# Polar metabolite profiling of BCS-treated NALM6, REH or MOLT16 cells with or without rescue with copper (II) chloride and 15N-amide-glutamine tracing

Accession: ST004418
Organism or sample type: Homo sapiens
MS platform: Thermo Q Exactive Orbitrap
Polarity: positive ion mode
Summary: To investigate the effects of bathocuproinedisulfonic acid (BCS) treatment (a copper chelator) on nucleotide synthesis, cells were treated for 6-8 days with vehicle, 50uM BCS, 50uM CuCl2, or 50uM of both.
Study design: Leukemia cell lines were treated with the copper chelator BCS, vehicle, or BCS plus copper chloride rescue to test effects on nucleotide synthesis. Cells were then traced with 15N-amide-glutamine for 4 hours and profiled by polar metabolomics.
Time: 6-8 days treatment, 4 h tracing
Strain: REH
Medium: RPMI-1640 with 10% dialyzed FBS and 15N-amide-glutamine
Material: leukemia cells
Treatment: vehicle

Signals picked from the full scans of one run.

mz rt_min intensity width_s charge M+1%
193.072 1.25 7.7e4 26 - -
283.078 1.32 7.8e4 41 - -
194.118 1.35 6.7e4 12 - -
124.051 1.37 3.8e5 11 - -
124.077 1.37 8.7e4 15 - -
82.048 1.37 7.9e4 35 - -
143.101 1.40 6.9e4 20 - -
245.114 1.42 8.7e4 12 - -
178.123 1.52 5.2e5 132 - -
182.191 1.52 4.3e5 48 1 17
140.046 1.52 9.8e4 71 - -
168.088 1.52 9.5e4 63 - -
302.243 1.52 9.4e4 11 - -
205.120 1.52 9.3e4 14 - -
99.068 1.52 9.3e4 14 - -
127.062 1.52 8.3e4 32 - -
152.093 1.52 8.3e4 15 - -
396.198 1.52 8.2e4 63 - -
157.061 1.52 8.1e4 15 - -
248.114 1.52 7.8e4 29 - -
354.335 1.52 7.1e4 17 - -
188.103 1.52 7.1e4 21 - -
256.175 1.52 6.7e4 63 - -
155.045 1.55 7.4e4 65 - -
128.046 1.55 7.2e4 9 - -
909.543 1.62 1.1e5 6 - -
627.532 1.65 8.7e5 13 1 46
812.541 1.65 5.2e5 13 1 52
887.560 1.65 4.3e5 13 1 60
816.573 1.65 4.0e5 9 - -
577.518 1.65 3.8e5 16 - -
629.546 1.65 3.2e5 12 - -
930.605 1.65 2.9e5 13 1 60
625.516 1.65 2.9e5 12 - -
885.544 1.65 1.9e5 10 - -
928.588 1.65 1.6e5 4 - -
339.288 1.65 1.3e5 10 - -
788.540 1.67 8.1e5 12 1 51
762.523 1.67 7.7e5 13 1 42
880.584 1.67 6.5e5 13 1 49
740.520 1.67 5.4e5 26 1 53
663.452 1.67 3.7e5 21 - -
918.369 1.67 3.3e5 9 1 61
876.554 1.67 3.1e5 16 1 64
603.534 1.67 3.1e5 12 - -
87.510 1.67 2.7e5 18 - -
878.566 1.67 2.7e5 19 - -
779.572 1.67 2.5e5 43 - -
81.393 1.67 2.3e5 20 - -
943.415 1.67 2.3e5 4 - -
932.620 1.67 2.1e5 12 - -
86.951 1.67 2.1e5 9 - -
644.559 1.67 2.0e5 15 - -
869.368 1.67 1.5e5 10 - -
638.569 1.67 1.5e5 15 - -
681.479 1.67 1.4e5 18 - -
794.564 1.70 8.6e5 31 - -
864.642 1.70 5.9e5 25 - -
674.282 1.70 5.6e5 13 1 25
885.363 1.70 5.6e5 10 1 46
882.597 1.70 4.7e5 28 - -
776.549 1.70 4.4e5 38 1 64
754.565 1.70 3.4e5 35 - -
538.521 1.70 3.2e5 19 - -
654.330 1.70 3.1e5 21 - -
84.284 1.70 2.7e5 7 - -
691.309 1.70 1.6e5 10 - -
310.110 1.70 1.5e5 21 - -
885.614 1.70 1.3e5 7 - -
824.647 1.72 2.9e5 29 - -
646.574 1.72 1.4e5 7 - -
82.955 1.75 5.3e5 7 - -
758.594 1.75 2.1e5 31 - -
720.550 1.77 7.1e5 25 1 54
124.092 1.77 4.9e5 25 - -
822.596 1.77 4.0e5 18 1 65
795.567 1.77 4.0e5 35 - -
754.531 1.77 3.7e5 25 1 51
865.645 1.77 3.0e5 34 - -
150.027 1.77 1.7e5 28 - -
862.622 1.80 8.5e5 37 1 58
700.568 1.80 8.5e5 29 1 45
792.549 1.80 8.3e5 26 1 53
796.579 1.80 7.7e5 26 1 46
751.539 1.80 7.6e5 28 - -
704.518 1.80 6.5e5 22 1 34
81.394 1.80 5.8e5 22 - -
84.507 1.80 5.5e5 25 - -
778.568 1.80 5.3e5 31 - -
89.842 1.80 5.2e5 22 - -
716.555 1.80 5.1e5 23 - -
87.511 1.80 4.9e5 22 - -
680.475 1.80 4.9e5 23 - -
842.656 1.80 4.9e5 25 1 36
801.615 1.80 4.8e5 29 1 35
84.285 1.80 4.7e5 18 - -
90.066 1.80 4.6e5 23 - -
798.594 1.80 4.6e5 37 1 59
86.951 1.80 4.1e5 20 - -
804.549 1.80 3.7e5 25 1 70
